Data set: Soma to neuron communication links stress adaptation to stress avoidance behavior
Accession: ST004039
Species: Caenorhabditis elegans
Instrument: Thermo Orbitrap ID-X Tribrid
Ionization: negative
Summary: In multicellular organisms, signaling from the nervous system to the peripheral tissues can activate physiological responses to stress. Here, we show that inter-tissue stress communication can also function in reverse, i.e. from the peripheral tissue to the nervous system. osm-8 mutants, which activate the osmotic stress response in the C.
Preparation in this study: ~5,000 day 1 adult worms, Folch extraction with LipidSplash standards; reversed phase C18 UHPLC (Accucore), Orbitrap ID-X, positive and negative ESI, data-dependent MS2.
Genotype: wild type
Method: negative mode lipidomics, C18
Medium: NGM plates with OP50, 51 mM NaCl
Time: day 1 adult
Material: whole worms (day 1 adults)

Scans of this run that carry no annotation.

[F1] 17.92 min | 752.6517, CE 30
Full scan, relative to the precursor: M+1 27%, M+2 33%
79.0506;10 / 83.0248;100 / 241.9100;9 / 282.1000;11

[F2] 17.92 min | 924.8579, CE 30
117.9199;10 / 203.9876;11 / 281.2499;16 / 668.6203;100 / 669.6238;23 / 721.0384;12

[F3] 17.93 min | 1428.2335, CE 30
150.9737;16 / 281.2503;51 / 295.2655;37 / 309.2796;88 / 758.6062;100

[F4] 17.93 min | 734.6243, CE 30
215.0059;54 / 282.7357;62 / 283.2637;100 / 284.2662;80 / 444.8034;58

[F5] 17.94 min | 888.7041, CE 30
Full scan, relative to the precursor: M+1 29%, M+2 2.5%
119.0354;20 / 168.0436;51 / 380.4468;12 / 410.4829;14 / 648.6268;26 / 659.8492;14 / 815.6610;55 / 828.6810;16 / 829.6807;100

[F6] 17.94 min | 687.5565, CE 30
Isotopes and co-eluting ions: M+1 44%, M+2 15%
79.8763;100 / 335.5514;85

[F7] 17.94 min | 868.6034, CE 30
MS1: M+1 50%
150.9557;11 / 267.2329;100 / 268.2356;48 / 295.2670;12 / 339.3266;21 / 340.3313;14 / 348.9236;9 / 376.9976;8 / 467.0961;9 / 591.8956;10 / 654.0848;8 / 787.6086;50

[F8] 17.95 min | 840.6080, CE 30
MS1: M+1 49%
127.0767;8 / 281.2484;100 / 295.2651;34 / 309.2794;66 / 621.4394;8 / 668.6304;8 / 758.6028;62

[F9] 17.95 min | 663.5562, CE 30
118.4878;100 / 131.9232;73 / 380.5106;83

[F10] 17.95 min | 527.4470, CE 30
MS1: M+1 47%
59.0141;9 / 61.9887;6 / 84.0478;6 / 172.8938;7 / 527.4462;100

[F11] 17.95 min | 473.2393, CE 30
59.0139;100 / 61.9883;33 / 87.0090;28 / 283.9935;27

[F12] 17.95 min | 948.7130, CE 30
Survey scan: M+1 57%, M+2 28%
105.8934;76 / 116.9185;91 / 121.0294;86 / 179.0551;84 / 189.8305;80 / 196.0102;74 / 215.2015;85 / 219.1040;74 / 232.2177;71 / 233.1720;72 / 241.3003;75 / 249.2242;77 / 262.9861;78 / 267.2369;79 / 291.0406;83 / 360.3686;85 / 394.8500;72 / 395.3526;88 / 431.2590;77 / 438.8147;73 / 452.8351;79 / 493.9408;70 / 501.2104;69 / 502.9944;71 / 551.6637;72 / 583.5114;100 / 587.3160;82 / 713.0128;73 / 737.6407;72 / 741.5275;76 / 807.7861;81 / 826.6855;84 / 841.4694;70 / 855.4495;75 / 885.9380;71 / 912.4059;74

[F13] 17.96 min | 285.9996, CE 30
59.0138;100 / 225.9779;18 / 226.7839;15 / 265.9188;15

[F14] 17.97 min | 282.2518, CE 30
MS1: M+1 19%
201.0257;10 / 223.2726;8 / 247.9692;7 / 282.2523;100

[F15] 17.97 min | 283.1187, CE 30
201.0256;100

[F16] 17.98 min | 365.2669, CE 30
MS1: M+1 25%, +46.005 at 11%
59.0137;20 / 121.0272;16 / 124.0573;18 / 283.2637;100 / 365.2686;30

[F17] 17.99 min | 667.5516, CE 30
223.2065;10 / 241.2184;8 / 253.2188;15 / 364.3562;13 / 365.3613;16 / 382.3734;8 / 383.3538;24 / 426.3937;17 / 438.3984;12 / 575.5646;9 / 577.5746;10 / 606.5837;10 / 607.5869;100 / 608.5962;44

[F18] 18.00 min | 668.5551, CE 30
88.0403;3 / 241.2170;16 / 242.0576;3 / 253.2180;9 / 270.2448;9 / 329.8677;4 / 337.3484;20 / 339.3249;3 / 364.3589;13 / 365.3430;3 / 378.3755;4 / 382.3693;11 / 383.3532;48 / 408.3831;7 / 426.3958;33 / 438.3942;26 / 478.2982;4 / 576.5740;10 / 608.5978;100 / 609.5975;7 / 632.5897;4 / 650.6036;4

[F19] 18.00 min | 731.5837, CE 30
108.8470;23 / 171.9562;23 / 257.0590;23 / 266.2957;25 / 281.2504;100 / 282.2537;66 / 283.2637;46 / 388.8003;24 / 671.6386;23

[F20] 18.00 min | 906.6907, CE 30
168.0428;49 / 169.0455;4 / 170.0479;4 / 829.6821;12 / 830.6857;9 / 831.6880;46 / 832.4919;5 / 832.6935;100 / 833.6963;3

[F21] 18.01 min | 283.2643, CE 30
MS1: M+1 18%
201.0250;1 / 283.2642;100

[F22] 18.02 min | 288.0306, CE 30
59.0138;100 / 185.9620;5 / 203.9726;13 / 227.9731;17 / 228.9807;4

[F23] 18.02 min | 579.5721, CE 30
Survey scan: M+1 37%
61.9883;7 / 79.9137;3 / 186.8937;3 / 495.4979;3 / 579.5732;100

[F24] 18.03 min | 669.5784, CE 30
158.9756;13 / 177.1932;11 / 254.0701;11 / 293.1199;12 / 337.3452;14 / 383.3553;24 / 384.3543;27 / 426.3955;13 / 427.3977;16 / 439.3997;17 / 476.8532;11 / 482.2870;11 / 609.6015;100

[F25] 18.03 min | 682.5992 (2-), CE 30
220.4433;11 / 268.0483;13 / 622.5792;100 / 623.5860;16

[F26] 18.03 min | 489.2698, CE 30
57.0683;38 / 59.0141;100 / 92.1120;39 / 97.0664;37 / 127.9998;40 / 341.3741;41 / 469.9210;43

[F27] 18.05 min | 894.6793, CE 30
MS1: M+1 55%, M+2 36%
164.2043;46 / 168.0436;48 / 279.2328;94 / 433.1833;50 / 438.3962;62 / 858.6917;100

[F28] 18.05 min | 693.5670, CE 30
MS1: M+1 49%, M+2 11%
134.0106;95 / 211.5529;100 / 476.7780;88 / 508.4728;86

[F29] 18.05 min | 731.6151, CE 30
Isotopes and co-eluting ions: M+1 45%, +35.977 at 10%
91.0150;29 / 100.1225;32 / 194.7921;34 / 281.2501;100 / 282.2523;74 / 283.2637;43 / 567.1801;30 / 602.7261;36

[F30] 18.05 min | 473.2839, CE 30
59.0139;33 / 91.1171;8 / 138.1453;9 / 473.2808;100

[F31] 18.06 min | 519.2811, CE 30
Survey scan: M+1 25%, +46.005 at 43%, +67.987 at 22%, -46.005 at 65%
59.0139;100 / 112.9856;62 / 113.0612;42 / 173.8496;33 / 196.9329;31 / 423.2418;37

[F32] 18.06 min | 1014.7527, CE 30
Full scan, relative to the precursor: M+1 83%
204.4788;34 / 229.6452;35 / 283.2651;100 / 301.2193;97 / 1014.7620;96

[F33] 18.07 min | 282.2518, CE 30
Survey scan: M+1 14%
56.5013;8 / 58.1953;7 / 100.2047;9 / 130.9072;8 / 189.4751;7 / 207.8949;8 / 282.2518;100

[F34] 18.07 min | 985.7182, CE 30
141.0168;100 / 168.0432;13 / 238.9291;7 / 561.2567;8 / 829.6833;35

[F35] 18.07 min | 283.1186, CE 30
201.0258;100

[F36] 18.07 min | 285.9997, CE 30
59.0138;100 / 225.9790;32

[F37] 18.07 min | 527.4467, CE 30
59.0140;8 / 61.9885;10 / 88.1013;7 / 121.0302;7 / 154.9592;7 / 226.9713;7 / 475.1584;6 / 527.4482;100

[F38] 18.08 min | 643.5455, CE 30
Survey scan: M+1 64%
168.3027;12 / 243.3439;11 / 266.9005;11 / 267.5359;13 / 449.1023;13 / 643.5494;100

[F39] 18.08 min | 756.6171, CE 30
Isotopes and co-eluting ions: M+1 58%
281.2494;83 / 283.2631;44 / 295.2651;100 / 303.1044;36 / 303.2342;88 / 309.2815;43 / 663.5812;37 / 678.5921;43

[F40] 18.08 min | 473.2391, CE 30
59.0138;100 / 129.8669;21 / 141.1507;20 / 144.1193;18 / 154.8415;16 / 183.0512;20 / 251.1210;20
